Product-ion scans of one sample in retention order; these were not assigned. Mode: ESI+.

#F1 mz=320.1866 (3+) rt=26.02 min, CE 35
over 50%: 400.337 | 15 to 50%: 136.016 / 200.675 / 266.039 / 280.162 / 396.298 / 559.418 | 4 to 15%: 266.674 / 303.278 / 397.362 / 401.300 | up to 4%: 560.504

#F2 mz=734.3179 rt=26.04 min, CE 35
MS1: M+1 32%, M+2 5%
over 50%: 570.320 / 588.370 | 15 to 50%: 457.031 / 475.213 / 716.279 | 4 to 15%: 245.132 / 346.299 / 358.230 / 441.159 / 504.244 / 552.333 / 560.332 / 675.806 / 698.274 | up to 4%: 401.846 / 455.105 / 458.507 / 469.267 / 506.585 / 533.849 / 542.124 / 681.813 / 699.563

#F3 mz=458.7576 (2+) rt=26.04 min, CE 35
over 50%: 450.082 / 731.454 | 15 to 50%: 375.487 / 384.477 / 393.524 / 435.813 / 441.418 / 450.782 / 732.519 | 4 to 15%: 186.073 / 243.146 / 244.190 / 402.330 / 406.987 / 427.494 / 432.627 / 436.483 / 442.172 / 443.350 / 524.512 / 542.561 / 602.435 / 656.492 / 657.639 / 713.570 / 714.552 / 768.577 / 785.663

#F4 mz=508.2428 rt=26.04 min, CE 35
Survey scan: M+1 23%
over 50%: 403.195 | 4 to 15%: 375.184 / 490.302 | up to 4%: 166.075 / 247.009 / 304.214 / 386.356

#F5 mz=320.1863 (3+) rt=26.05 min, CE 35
over 50%: 400.301 | 15 to 50%: 136.071 / 200.611 / 266.168 / 280.131 / 396.337 / 401.352 / 559.380 | 4 to 15%: 201.225 / 303.192 / 397.339 / 560.483

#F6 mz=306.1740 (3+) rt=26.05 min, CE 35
over 50%: 393.333 | 15 to 50%: 284.999 | 4 to 15%: 290.948 / 294.281 / 384.633 / 393.938 / 401.823 / 402.471 / 450.374 | up to 4%: 279.245 / 375.743 / 407.072

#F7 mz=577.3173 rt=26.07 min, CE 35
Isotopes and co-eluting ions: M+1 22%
over 50%: 460.208 | 15 to 50%: 424.189 / 442.174 / 461.236 / 559.298 | 4 to 15%: 371.159 / 389.104 / 425.236 / 432.227 / 443.262 / 541.281 / 542.358 / 560.385 | up to 4%: 343.183 / 377.227 / 407.108 / 523.250 / 524.357

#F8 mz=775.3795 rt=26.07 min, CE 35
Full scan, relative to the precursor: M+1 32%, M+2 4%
over 50%: 541.298 / 559.279 | 15 to 50%: 523.284 / 542.321 / 560.286 | 4 to 15%: 490.081 / 524.273 / 531.352 / 561.267 / 562.300 / 757.368 / 758.433 | up to 4%: 345.220 / 412.226 / 469.937 / 513.248 / 514.342 / 532.324 / 656.389

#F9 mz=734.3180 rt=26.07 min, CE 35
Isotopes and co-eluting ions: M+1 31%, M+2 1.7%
over 50%: 570.219 / 588.256 | 4 to 15%: 346.222 / 358.226 / 457.220 / 475.185 / 504.301 / 542.181 / 552.324 / 560.383 / 716.401 | up to 4%: 260.285 / 411.960 / 429.325 / 441.142 / 459.248 / 534.385 / 543.418 / 698.486 / 699.398 / 717.405

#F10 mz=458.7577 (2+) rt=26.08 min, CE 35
over 50%: 449.708 / 450.480 / 731.456 | 15 to 50%: 243.189 / 375.529 / 384.562 / 393.335 / 402.439 / 406.922 / 436.144 / 441.510 / 602.511 / 656.618 / 732.584 / 785.482 | 4 to 15%: 353.213 / 367.143 / 376.344 / 393.965 / 421.806 / 427.587 / 443.314 / 524.494 / 542.427 / 639.343 / 657.544 / 768.621 / 803.662

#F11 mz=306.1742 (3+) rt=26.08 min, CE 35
over 50%: 393.351 | 15 to 50%: 284.955 | 4 to 15%: 290.859 / 294.291 / 401.942 / 450.353 | up to 4%: 300.204 / 384.967

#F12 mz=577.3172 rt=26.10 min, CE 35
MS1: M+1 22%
over 50%: 460.227 | 15 to 50%: 424.216 / 442.227 / 461.255 / 559.310 | 4 to 15%: 371.172 / 389.076 / 425.226 / 432.254 / 443.189 / 541.308 / 542.352 / 560.237 | up to 4%: 361.149 / 377.254 / 406.171 / 523.281

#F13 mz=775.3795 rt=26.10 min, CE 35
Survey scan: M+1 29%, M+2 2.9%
over 50%: 541.261 / 559.286 | 15 to 50%: 542.337 / 560.266 | 4 to 15%: 470.281 / 490.252 / 523.398 / 524.258 / 531.212 / 532.354 / 561.227 / 562.322 / 757.445 / 758.381 | up to 4%: 496.369 / 505.608 / 514.328 / 656.498 / 657.463

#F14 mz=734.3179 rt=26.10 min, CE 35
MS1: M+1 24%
over 50%: 570.299 / 588.297 | 15 to 50%: 552.370 | 4 to 15%: 346.282 / 358.040 / 457.320 / 475.355 / 504.210 / 534.409 / 542.098 / 560.340 / 716.260 | up to 4%: 328.141 / 371.313 / 395.833 / 441.441 / 451.192 / 455.367 / 543.239 / 698.185 / 699.187 / 717.328

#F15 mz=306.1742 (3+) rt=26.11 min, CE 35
over 50%: 393.374 | 15 to 50%: 284.978 | 4 to 15%: 290.913 / 294.363 / 384.526 / 402.013 / 450.393

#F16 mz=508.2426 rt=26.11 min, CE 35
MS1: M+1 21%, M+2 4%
over 50%: 403.160 | 15 to 50%: 375.273 | 4 to 15%: 490.218 | up to 4%: 166.109 / 247.087 / 304.152 / 409.211

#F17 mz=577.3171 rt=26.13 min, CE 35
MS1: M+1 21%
over 50%: 460.206 | 15 to 50%: 424.176 / 442.183 / 461.317 / 559.320 | 4 to 15%: 371.238 / 389.094 / 425.239 / 432.240 / 443.300 / 541.298 / 542.383 / 560.326 | up to 4%: 360.985 / 377.289 / 406.199 / 407.152 / 523.344

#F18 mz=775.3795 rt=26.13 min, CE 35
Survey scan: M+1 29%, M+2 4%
over 50%: 541.301 / 542.366 / 559.290 / 560.333 | 15 to 50%: 524.343 | 4 to 15%: 470.317 / 523.321 / 531.392 / 532.295 / 561.267 / 562.387 / 757.658 / 758.521 | up to 4%: 345.146 / 355.295 / 413.384 / 430.217 / 453.174 / 490.296 / 491.277 / 496.607 / 497.229 / 513.345 / 639.455 / 657.547 / 739.719 / 740.535

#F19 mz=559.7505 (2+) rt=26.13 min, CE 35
over 50%: 972.482 | 15 to 50%: 486.696 / 615.200 / 859.504 / 973.446 | 4 to 15%: 260.187 / 504.235 / 541.569 / 542.528 / 550.878 / 616.389 / 633.109 / 730.384 / 841.323 / 860.302 / 954.434 / 955.442 | up to 4%: 385.276 / 389.134 / 469.366 / 478.390 / 495.302 / 505.315 / 598.303 / 842.235 / 936.719 / 974.575

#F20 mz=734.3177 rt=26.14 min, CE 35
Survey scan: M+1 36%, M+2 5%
over 50%: 571.298 / 589.373 | 15 to 50%: 552.701 / 570.219 / 588.297 / 717.036 | 4 to 15%: 227.158 / 243.211 / 346.392 / 347.250 / 359.071 / 441.339 / 470.244 / 476.354 / 505.375 / 535.520 / 561.382 / 681.370 / 716.103 | up to 4%: 267.289 / 438.261 / 440.398 / 458.017 / 468.363 / 504.363 / 543.467 / 554.274 / 636.488

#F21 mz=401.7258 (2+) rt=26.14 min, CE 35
over 50%: 299.158 / 504.236 / 559.348 | 15 to 50%: 244.121 | 4 to 15%: 200.160 / 393.047 / 501.580 / 560.483 / 603.511 / 656.484 | up to 4%: 147.160 / 281.151 / 328.714 / 357.483 / 378.414 / 379.407

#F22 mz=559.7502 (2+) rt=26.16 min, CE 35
over 50%: 972.421 | 15 to 50%: 504.221 / 541.965 / 615.356 / 859.359 / 973.446 | 4 to 15%: 260.227 / 477.812 / 486.091 / 486.831 / 487.454 / 505.293 / 542.838 / 551.053 / 616.397 / 730.332 / 734.387 / 860.533 / 954.530 / 955.497 / 956.567 | up to 4%: 371.198 / 385.060 / 633.947 / 645.147 / 731.454 / 735.416 / 842.373

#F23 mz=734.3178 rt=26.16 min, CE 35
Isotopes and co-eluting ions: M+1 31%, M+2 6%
over 50%: 571.285 / 589.297 | 15 to 50%: 358.103 / 553.194 / 570.384 / 588.268 / 717.362 | 4 to 15%: 326.873 / 346.273 / 359.343 / 457.054 / 458.220 / 476.210 / 504.416 / 505.360 / 535.160 / 543.197 / 552.309 / 560.432 / 561.346 / 699.476 | up to 4%: 395.184 / 411.866 / 430.232 / 438.317 / 460.308 / 536.206 / 681.948

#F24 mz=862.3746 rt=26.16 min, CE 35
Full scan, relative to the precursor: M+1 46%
over 50%: 586.194 / 698.382 / 699.266 / 716.355 / 844.488 | 15 to 50%: 603.255 / 653.377 / 681.281 | 4 to 15%: 260.296 / 357.993 / 456.544 / 457.218 / 532.391 / 558.094 / 568.122 / 585.379 / 680.472 / 809.540 / 826.354 / 827.182 / 845.593 | up to 4%: 550.267 / 601.753 / 633.323 / 671.122 / 672.526 / 733.531 / 816.510

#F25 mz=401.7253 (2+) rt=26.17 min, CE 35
over 50%: 504.221 / 559.433 | 15 to 50%: 244.079 / 299.266 | 4 to 15%: 281.448 / 378.042 / 379.176 / 393.041 / 504.959 / 603.484 / 656.430 | up to 4%: 226.970 / 247.517 / 328.859 / 343.401 / 383.129 / 394.872 / 408.447 / 505.569 / 542.552

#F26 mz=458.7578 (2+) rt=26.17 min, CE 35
over 50%: 450.208 / 731.470 | 15 to 50%: 375.593 / 384.661 / 393.530 / 436.070 / 441.172 / 450.977 / 732.475 | 4 to 15%: 186.092 / 243.105 / 244.065 / 315.233 / 379.561 / 402.290 / 406.908 / 436.972 / 441.987 / 443.282 / 524.517 / 542.635 / 602.371 / 639.420 / 656.623 / 713.469 / 714.623 / 768.546 / 785.440

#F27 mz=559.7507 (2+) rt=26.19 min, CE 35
over 50%: 972.400 | 15 to 50%: 504.255 / 615.255 / 859.331 / 973.440 | 4 to 15%: 260.204 / 385.303 / 389.211 / 486.550 / 487.199 / 542.135 / 550.782 / 616.180 / 730.356 / 734.356 / 860.277 / 954.401 / 955.510 | up to 4%: 505.413 / 597.502 / 731.423 / 841.324 / 842.390

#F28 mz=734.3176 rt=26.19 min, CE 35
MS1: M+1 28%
over 50%: 589.327 | 15 to 50%: 570.162 / 571.267 / 588.199 | 4 to 15%: 245.843 / 346.206 / 358.304 / 359.181 / 440.158 / 457.108 / 458.211 / 469.250 / 475.273 / 476.405 / 505.111 / 525.226 / 535.165 / 542.976 / 553.339 / 560.250 / 561.406 / 698.204 / 717.483 / 731.036 | up to 4%: 389.864 / 504.182 / 535.785 / 700.374

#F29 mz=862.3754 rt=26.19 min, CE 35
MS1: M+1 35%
over 50%: 698.469 / 844.383 | 15 to 50%: 245.152 / 540.336 / 585.308 / 586.318 / 633.389 / 681.255 / 699.326 / 716.504 / 826.571 / 845.223 | 4 to 15%: 438.963 / 457.172 / 459.771 / 568.134 / 569.272 / 645.266 / 653.530 / 671.250 / 715.897 / 800.726 / 818.594 / 828.451 | up to 4%: 385.055 / 474.301 / 662.940 / 765.254

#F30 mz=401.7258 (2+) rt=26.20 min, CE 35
over 50%: 244.142 / 299.290 / 504.357 / 559.372 | 4 to 15%: 281.195 / 392.485 / 603.433 / 656.515 | up to 4%: 379.197 / 383.471 / 387.089 / 451.081 / 502.152 / 505.446 / 560.381

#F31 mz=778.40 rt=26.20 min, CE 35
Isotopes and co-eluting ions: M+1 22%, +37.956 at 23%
over 50%: 543.328 / 561.467 / 569.254 / 587.303 / 588.302 / 759.715 | 15 to 50%: 533.417 / 544.156 / 551.076 / 560.258 / 563.323 / 623.448 / 640.282 / 641.324 / 658.344 / 659.303 / 760.553 | 4 to 15%: 390.370 / 401.182 / 471.355 / 488.213 / 515.385 / 542.376 / 552.665 / 562.340 / 570.383 / 724.274 / 742.540

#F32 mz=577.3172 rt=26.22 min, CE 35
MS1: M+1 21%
over 50%: 442.148 / 460.214 | 15 to 50%: 424.200 / 541.362 / 559.312 | 4 to 15%: 371.243 / 389.213 / 432.313 / 523.248 | up to 4%: 343.112 / 361.166 / 377.226 / 406.099 / 478.280

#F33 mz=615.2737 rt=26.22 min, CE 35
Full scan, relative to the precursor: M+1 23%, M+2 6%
over 50%: 516.296 / 597.383 | 15 to 50%: 571.313 | 4 to 15%: 470.240 / 498.339 | up to 4%: 472.400 / 579.540 / 598.257

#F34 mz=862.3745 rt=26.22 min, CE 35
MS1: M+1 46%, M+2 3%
over 50%: 716.244 / 844.435 | 15 to 50%: 358.071 / 570.172 / 586.167 / 603.091 / 681.209 / 698.450 / 699.296 / 827.470 | 4 to 15%: 251.930 / 486.456 / 487.103 / 504.193 / 532.224 / 614.499 / 653.272 / 845.161 | up to 4%: 513.228 / 534.400 / 568.682

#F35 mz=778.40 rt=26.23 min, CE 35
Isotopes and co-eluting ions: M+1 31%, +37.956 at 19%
over 50%: 569.345 / 570.295 / 587.309 / 588.369 / 760.488 | 15 to 50%: 470.197 / 542.441 / 543.382 / 551.481 / 552.323 / 561.402 / 562.342 / 623.470 / 640.401 / 641.302 / 658.326 / 659.341 / 759.444 | 4 to 15%: 316.233 / 341.263 / 492.279 / 525.240 / 541.197 / 559.581 / 560.470 / 563.181 / 622.517 / 724.105

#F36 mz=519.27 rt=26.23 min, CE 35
over 50%: 396.332 / 411.309 / 501.245 | 15 to 50%: 429.335 / 510.275 | 4 to 15%: 226.788 / 357.176 / 411.975 / 420.495 / 438.426 | up to 4%: 507.407

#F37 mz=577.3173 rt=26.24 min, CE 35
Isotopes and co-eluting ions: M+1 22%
over 50%: 460.306 | 15 to 50%: 424.180 / 442.187 / 541.409 / 559.268 | 4 to 15%: 371.192 / 432.357 / 523.282 | up to 4%: 343.023 / 359.264 / 361.150 / 377.205 / 389.188 / 406.123 / 407.080 / 414.290

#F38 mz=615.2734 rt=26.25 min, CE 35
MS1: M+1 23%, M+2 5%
over 50%: 516.301 / 597.459 | 15 to 50%: 498.287 / 571.439 | 4 to 15%: 427.283 / 470.277 / 472.343 / 517.382 / 596.816 | up to 4%: 383.255 / 426.444 / 480.180 / 527.474 / 536.342 / 567.254 / 572.574 / 579.643 / 585.544 / 598.443

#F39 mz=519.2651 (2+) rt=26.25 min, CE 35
over 50%: 396.294 / 411.322 | 15 to 50%: 429.382 / 501.289 / 510.339 | 4 to 15%: 357.311 / 402.381 / 420.222 / 438.375 / 713.452 / 811.541 | up to 4%: 430.417 / 492.403 / 501.972 / 775.415 / 791.427 / 793.517

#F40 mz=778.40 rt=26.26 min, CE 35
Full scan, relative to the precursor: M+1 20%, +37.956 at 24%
over 50%: 587.257 / 759.405 / 760.374 | 15 to 50%: 542.377 / 543.384 / 551.358 / 559.613 / 560.489 / 561.351 / 562.307 / 569.311 / 570.357 / 588.175 / 640.220 / 641.261 / 658.346 / 659.371 | 4 to 15%: 424.262 / 452.229 / 472.202 / 524.336 / 525.228 / 544.331 / 552.301 / 622.181 / 623.298 / 724.424 / 741.403

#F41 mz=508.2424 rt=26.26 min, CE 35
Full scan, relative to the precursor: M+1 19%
over 50%: 403.218 | 15 to 50%: 375.228 | 4 to 15%: 490.361 | up to 4%: 166.111 / 247.003 / 304.305 / 386.272 / 409.117 / 444.434 / 487.117

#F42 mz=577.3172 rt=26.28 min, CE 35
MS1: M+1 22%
over 50%: 460.202 | 15 to 50%: 424.168 / 442.156 / 541.377 / 559.273 | 4 to 15%: 371.226 / 389.216 / 432.284 / 523.207 | up to 4%: 343.045 / 359.160 / 361.125 / 377.185 / 397.219 / 406.074

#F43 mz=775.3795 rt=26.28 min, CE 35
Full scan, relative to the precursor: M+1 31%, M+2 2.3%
over 50%: 541.267 / 559.249 | 15 to 50%: 523.278 | 4 to 15%: 490.290 / 513.360 / 531.438 / 561.285 / 757.367 | up to 4%: 345.289 / 412.251 / 496.299 / 505.316

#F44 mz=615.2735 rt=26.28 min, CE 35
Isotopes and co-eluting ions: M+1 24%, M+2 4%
over 50%: 516.296 / 597.335 | 15 to 50%: 571.371 | 4 to 15%: 427.288 / 470.307 / 498.425 / 517.315 / 580.445 / 598.455 | up to 4%: 415.045 / 454.283 / 472.311 / 553.267 / 572.158 / 579.329 / 599.236

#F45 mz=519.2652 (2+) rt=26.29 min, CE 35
over 50%: 396.341 / 411.261 / 501.289 | 15 to 50%: 429.394 / 438.337 / 510.294 | 4 to 15%: 402.280 / 411.908 / 420.339 / 713.544 / 793.364 / 811.546 / 812.705 | up to 4%: 199.078 / 227.113 / 357.267 / 421.094 / 492.470 / 857.488 / 875.558

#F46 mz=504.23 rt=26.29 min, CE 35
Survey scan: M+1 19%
over 50%: 260.197 / 358.168 | 15 to 50%: 245.041 / 486.217 / 491.752 | 4 to 15%: 146.995 / 425.344 / 432.341 / 438.165 / 465.711 / 468.301 / 487.289 / 492.418 | up to 4%: 329.650 / 443.447 / 450.343 / 469.114 / 493.414

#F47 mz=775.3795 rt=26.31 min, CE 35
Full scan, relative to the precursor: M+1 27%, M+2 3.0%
over 50%: 541.291 / 559.324 | 15 to 50%: 523.209 / 561.352 | 4 to 15%: 490.178 / 513.169 / 531.358 / 757.502 | up to 4%: 345.101 / 452.342 / 470.199 / 495.424 / 496.363 / 514.349 / 543.338 / 656.306 / 739.396

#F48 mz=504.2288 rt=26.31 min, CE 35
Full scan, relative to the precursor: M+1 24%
over 50%: 260.094 / 358.078 | 15 to 50%: 244.975 / 486.379 / 491.763 | 4 to 15%: 147.030 / 313.126 / 329.680 / 415.802 / 425.334 / 426.042 / 444.317 / 468.385 / 469.268 / 485.727 / 487.348 / 492.804 | up to 4%: 224.957 / 330.338 / 450.270 / 459.932 / 482.435

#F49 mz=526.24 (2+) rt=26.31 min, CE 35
over 50%: 517.292 / 603.366 / 848.361 | 15 to 50%: 204.031 / 830.362 | 4 to 15%: 210.046 / 372.049 / 431.140 / 462.346 | up to 4%: 282.043 / 411.376 / 497.372 / 509.092 / 518.267 / 785.966

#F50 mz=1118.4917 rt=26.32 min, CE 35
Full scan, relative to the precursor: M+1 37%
over 50%: 1100.578 | 15 to 50%: 580.225 / 841.769 / 842.394 / 954.260 / 955.219 / 972.505 | 4 to 15%: 451.249 / 580.873 / 598.005 / 598.607 / 695.311 / 712.137 / 712.964 / 713.624 / 716.195 / 734.500 / 824.230 / 844.697 / 845.512 / 859.495 / 862.448 / 920.265 / 936.869 / 937.489 / 955.825 / 1083.575 / 1101.456

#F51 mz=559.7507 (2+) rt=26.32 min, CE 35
over 50%: 972.485 / 973.414 | 15 to 50%: 486.657 / 487.502 / 504.205 / 542.364 / 550.987 / 615.237 / 616.220 / 859.367 / 860.428 / 954.414 / 955.396 / 974.383 | 4 to 15%: 260.200 / 385.353 / 389.135 / 478.270 / 499.532 / 505.190 / 633.252 / 730.307 / 731.432 / 734.344 / 748.745 / 842.278 / 861.400 / 956.408

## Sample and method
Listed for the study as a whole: food metagenome, blank sample
Acquired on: LTQ-FT (Thermo Fisher Scientific)
This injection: organism: food metagenome; food: Yogurt
Data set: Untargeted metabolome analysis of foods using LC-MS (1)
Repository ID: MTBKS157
